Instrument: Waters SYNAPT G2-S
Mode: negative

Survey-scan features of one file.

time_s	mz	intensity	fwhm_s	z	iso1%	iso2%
712	318.951	2.0e2	120	-	-	-
712	843.776	1.9e2	20	-	-	-
712	173.082	1.4e2	56	-	-	-
716	128.960	6.8e2	23	-	-	-
716	846.721	5.5e2	96	-	-	-
716	107.050	1.8e2	84	-	-	-
721	560.799	3.1e2	148	-	-	-
721	434.857	2.0e2	36	-	-	-
721	346.958	1.7e2	40	-	-	-
721	145.051	1.3e2	28	-	-	-
724	321.173	1.3e3	28	-	-	-
724	491.356	3.4e2	97	-	-	-
724	165.978	3.2e2	137	-	-	-
724	518.816	3.1e2	51	-	-	-
724	840.726	2.0e2	43	-	-	-
724	798.727	1.9e2	36	-	-	-
724	294.181	1.8e2	36	-	-	-
724	815.776	1.8e2	48	-	-	-
724	136.863	1.4e2	51	-	-	-
729	830.740	4.0e2	36	-	-	-
729	726.719	2.6e2	77	-	-	-
729	770.746	2.1e2	64	-	-	-
729	422.826	1.8e2	36	-	-	-
729	827.727	1.7e2	49	-	-	-
737	774.795	4.3e2	76	-	-	-
737	213.038	3.6e2	92	-	-	-
737	292.986	3.5e2	140	-	-	-
737	191.057	1.6e2	31	-	-	-
740	558.799	4.4e2	61	-	-	-
740	794.711	4.3e2	104	-	-	-
740	721.777	3.1e2	79	-	-	-
740	224.999	2.1e2	44	-	-	-
740	233.972	2.0e2	96	-	-	-
740	421.224	1.4e2	28	-	-	-
744	149.994	4.2e2	40	-	-	-
744	246.038	3.9e2	128	-	-	-
744	780.739	3.8e2	25	-	-	-
744	266.936	2.7e2	40	-	-	-
744	376.946	2.0e2	64	-	-	-
744	780.779	1.9e2	28	-	-	-
